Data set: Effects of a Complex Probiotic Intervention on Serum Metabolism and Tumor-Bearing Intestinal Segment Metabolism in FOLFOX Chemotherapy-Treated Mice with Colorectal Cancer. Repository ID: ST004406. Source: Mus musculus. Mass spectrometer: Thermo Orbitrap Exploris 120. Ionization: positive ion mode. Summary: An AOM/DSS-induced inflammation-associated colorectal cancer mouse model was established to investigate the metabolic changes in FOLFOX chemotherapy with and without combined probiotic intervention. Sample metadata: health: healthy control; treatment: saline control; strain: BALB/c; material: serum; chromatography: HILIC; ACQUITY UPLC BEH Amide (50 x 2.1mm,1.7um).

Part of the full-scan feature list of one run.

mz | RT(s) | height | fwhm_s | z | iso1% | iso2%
270.113 | 144 | 7.3e4 | 3 | - | - | -
123.941 | 144 | 6.2e4 | 21 | - | - | -
133.076 | 144 | 5.9e4 | 23 | - | - | -
131.073 | 144 | 5.9e4 | 9 | - | - | -
176.147 | 144 | 2.9e5 | 4 | - | - | -
366.228 | 144 | 1.9e5 | 3 | - | - | -
104.992 | 144 | 1.2e5 | 19 | - | - | -
154.061 | 144 | 8.9e4 | 4 | - | - | -
645.064 | 144 | 7.4e4 | 7 | 3 | 101 | -
222.098 | 144 | 6.6e4 | 8 | - | - | -
223.118 | 144 | 6.5e4 | 3 | - | - | -
192.113 | 145 | 2.5e6 | 5 | 1 | 11 | -
172.063 | 145 | 1.6e6 | 5 | - | - | -
191.095 | 145 | 5.2e5 | 5 | - | - | -
155.060 | 145 | 4.5e5 | 4 | - | - | -
640.346 | 145 | 3.7e5 | 3 | - | - | -
184.074 | 145 | 2.6e5 | 12 | - | - | -
174.068 | 145 | 1.9e5 | 5 | - | - | -
146.060 | 145 | 1.8e5 | 6 | - | - | -
245.100 | 145 | 1.7e5 | 4 | - | - | -
126.055 | 145 | 1.4e5 | 35 | - | - | -
156.068 | 145 | 1.3e5 | 5 | - | - | -
616.048 | 145 | 9.5e4 | 9 | - | - | -
268.152 | 145 | 9.0e4 | 3 | - | - | -
85.029 | 145 | 8.5e4 | 4 | - | - | -
118.065 | 145 | 6.5e4 | 4 | - | - | -
162.113 | 145 | 5.8e4 | 4 | - | - | -
374.254 | 146 | 1.4e6 | 4 | 1 | 20 | -
345.135 | 146 | 4.5e5 | 5 | 1 | 23 | -
326.146 | 146 | 2.3e5 | 3 | - | - | -
495.297 | 146 | 1.8e5 | 5 | 1 | 30 | -
263.176 | 146 | 1.7e5 | 10 | - | - | -
158.154 | 146 | 1.6e5 | 21 | - | - | -
330.228 | 146 | 1.5e5 | 6 | - | - | -
616.346 | 146 | 1.4e5 | 2 | - | - | -
388.216 | 146 | 1.3e5 | 3 | - | - | -
171.055 | 146 | 9.0e4 | 6 | - | - | -
202.180 | 146 | 7.1e4 | 30 | - | - | -
319.165 | 147 | 1.5e6 | 3 | - | - | -
146.118 | 147 | 4.7e5 | 4 | - | - | -
